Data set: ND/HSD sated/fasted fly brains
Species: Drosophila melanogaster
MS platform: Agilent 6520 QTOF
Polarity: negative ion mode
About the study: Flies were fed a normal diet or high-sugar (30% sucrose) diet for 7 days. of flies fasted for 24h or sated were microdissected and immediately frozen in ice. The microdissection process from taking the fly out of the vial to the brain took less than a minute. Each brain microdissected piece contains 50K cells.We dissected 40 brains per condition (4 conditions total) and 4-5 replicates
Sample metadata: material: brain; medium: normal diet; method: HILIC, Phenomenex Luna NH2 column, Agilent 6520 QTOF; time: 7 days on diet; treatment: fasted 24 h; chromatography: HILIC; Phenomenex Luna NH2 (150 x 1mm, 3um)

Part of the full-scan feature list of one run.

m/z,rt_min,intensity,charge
199.169,32.25,6.7e2,-
399.864,32.27,7.8e2,-
415.874,32.29,9.7e2,-
260.920,32.29,8.1e2,-
193.056,32.30,9.5e2,-
1042.036,32.30,7.4e2,-
370.868,32.32,1.3e3,-
442.868,32.34,7.2e2,-
285.047,32.35,1.3e3,-
330.917,32.35,7.3e2,-
208.071,32.39,1.6e3,-
253.021,32.39,9.4e2,-
638.782,32.39,8.0e2,-
441.873,32.42,7.6e2,-
727.990,32.42,6.5e2,-
152.931,32.44,6.5e2,-
255.235,32.45,1.9e3,-
150.934,32.45,7.3e2,-
560.804,32.45,6.5e2,-
1016.987,32.50,6.4e2,-
577.814,32.52,7.4e2,-
285.046,32.54,1.3e3,-
247.049,32.55,1.0e3,-
234.922,32.57,1.3e3,-
235.181,32.57,9.5e2,-
314.903,32.57,7.6e2,-
434.971,32.57,7.2e2,-
152.932,32.57,6.9e2,-
536.807,32.59,9.2e2,-
455.832,32.60,8.7e2,-
294.893,32.60,7.2e2,-
477.837,32.60,6.5e2,-
1031.981,32.62,8.1e2,-
141.017,32.62,7.9e2,-
354.852,32.62,7.2e2,-
605.997,32.62,6.9e2,-
457.828,32.64,1.0e3,-
311.905,32.64,6.5e2,-
212.910,32.65,7.2e2,-
330.914,32.67,8.0e2,-
283.264,32.70,1.4e3,-
257.924,32.70,1.4e3,-
380.905,32.70,1.2e3,-
199.171,32.72,8.2e2,-
577.819,32.74,8.3e2,-
253.018,32.75,8.2e2,-
212.915,32.77,6.6e2,-
312.906,32.80,1.5e3,-
439.875,32.80,7.7e2,-
807.990,32.84,7.1e2,-
234.925,32.85,1.1e3,-
253.023,32.85,6.7e2,-
457.831,32.89,1.1e3,-
59.014,32.89,1.0e3,-
358.873,32.89,7.4e2,-
413.878,32.90,7.9e2,-
196.901,32.90,6.9e2,-
413.824,32.90,6.7e2,-
477.834,32.90,6.5e2,-
441.870,32.94,7.7e2,-
434.097,32.97,8.1e2,-
354.855,32.97,7.1e2,-
247.048,33.00,9.3e2,-
605.995,33.00,6.6e2,-
253.017,33.02,6.6e2,-
519.848,33.09,7.6e2,-
176.928,33.09,7.2e2,-
1042.042,33.12,8.5e2,-
430.832,33.12,7.6e2,-
198.954,33.12,7.0e2,-
580.819,33.12,6.4e2,-
356.991,33.14,9.0e2,-
194.940,33.15,9.7e2,-
358.877,33.17,8.0e2,-
312.907,33.19,1.3e3,-
710.970,33.19,7.0e2,2
706.995,33.20,7.7e2,-
807.986,33.20,7.0e2,-
728.000,33.20,6.9e2,-
171.141,33.24,8.3e2,-
579.812,33.25,7.5e2,-
1034.992,33.27,1.2e3,-
314.902,33.27,6.8e2,-
249.024,33.29,8.3e2,-
415.871,33.32,7.9e2,-
212.914,33.32,6.6e2,-
283.263,33.35,1.5e3,-
186.971,33.37,1.0e3,-
276.931,33.37,6.9e2,-
233.924,33.39,1.8e3,-
253.020,33.39,1.2e3,-
519.848,33.39,9.1e2,-
260.918,33.39,9.0e2,-
137.937,33.39,8.6e2,-
152.930,33.39,7.1e2,-
499.838,33.39,6.8e2,-
374.855,33.39,6.7e2,-
275.110,33.40,6.7e2,-
477.839,33.42,6.9e2,1
138.938,33.45,7.7e2,-
533.811,33.45,7.5e2,-
358.880,33.49,9.4e2,-
439.877,33.49,7.9e2,-
227.202,33.50,7.3e2,-
194.938,33.52,1.8e3,-
247.048,33.52,1.4e3,-
150.936,33.52,8.8e2,-
141.017,33.52,8.3e2,-
209.933,33.52,7.6e2,-
198.952,33.52,6.7e2,-
330.915,33.54,9.0e2,-
312.986,33.54,7.8e2,-
430.835,33.54,7.5e2,-
254.906,33.54,7.3e2,-
129.092,33.54,6.5e2,-
214.912,33.55,1.1e3,-
121.030,33.55,9.3e2,-
212.911,33.55,7.9e2,-
152.932,33.55,7.1e2,-
115.075,33.57,1.1e3,-
196.902,33.69,7.4e2,-
294.886,33.70,7.9e2,-
199.172,33.70,6.6e2,-
724.483,33.72,8.5e2,-
536.807,33.74,8.6e2,-
578.810,33.75,1.6e3,-
520.845,33.75,7.2e2,-
311.908,33.75,6.5e2,-
358.881,33.77,9.2e2,-
195.033,33.77,6.7e2,-
580.816,33.77,6.6e2,-
247.049,33.79,1.1e3,-
137.937,33.79,6.9e2,-
212.911,33.80,7.5e2,-
412.821,33.82,1.5e3,-
656.788,33.84,6.5e2,-
435.083,33.85,1.5e3,-
256.235,33.85,6.6e2,-
442.870,33.85,6.5e2,-
969.000,33.89,1.0e3,-
358.876,33.89,8.6e2,-
339.897,33.89,6.7e2,-
253.020,33.90,9.6e2,-
417.077,33.90,7.5e2,-
112.983,33.92,7.4e2,-
313.909,33.92,6.6e2,-
517.846,33.94,7.9e2,-
536.801,33.94,6.7e2,-
364.889,33.95,7.0e2,-
399.862,33.95,6.9e2,-
579.816,33.97,9.7e2,-
287.910,33.97,7.6e2,-
241.216,33.97,6.6e2,-
356.994,33.99,1.3e3,-
168.961,33.99,9.3e2,-
458.833,33.99,7.4e2,-
137.934,33.99,7.1e2,-
293.891,34.00,1.0e3,-
199.171,34.00,7.6e2,-
261.057,34.00,6.9e2,-
198.953,34.00,6.7e2,-
260.917,34.02,1.0e3,-
129.092,34.02,8.3e2,-
415.873,34.02,6.7e2,-
458.825,34.04,6.4e2,-
434.969,34.05,7.5e2,-
374.854,34.05,7.4e2,-
233.048,34.07,1.4e3,-
209.068,34.07,1.0e3,-
257.924,34.09,1.3e3,-
370.866,34.09,1.3e3,-
439.873,34.09,9.6e2,-
517.853,34.09,9.6e2,-
723.480,34.09,9.2e2,-
272.880,34.09,7.9e2,-
117.000,34.09,7.1e2,-
247.046,34.10,1.2e3,-
417.072,34.10,6.9e2,-
168.963,34.10,6.7e2,-
199.168,34.12,8.5e2,-
807.991,34.12,8.4e2,-
364.888,34.12,7.8e2,-
235.181,34.14,1.1e3,-
152.931,34.15,1.2e3,-
138.938,34.15,9.9e2,-
134.972,34.15,9.8e2,-
412.828,34.17,1.5e3,-
186.973,34.17,1.3e3,-
150.935,34.17,1.1e3,-
458.828,34.17,9.1e2,-
430.832,34.17,8.2e2,-
379.907,34.17,7.7e2,-
173.076,34.17,7.7e2,-
260.921,34.17,7.4e2,-
413.872,34.17,6.7e2,-
457.831,34.19,1.2e3,-
141.016,34.19,8.5e2,-
536.807,34.19,8.2e2,-
354.853,34.19,7.6e2,-
605.992,34.19,6.9e2,-
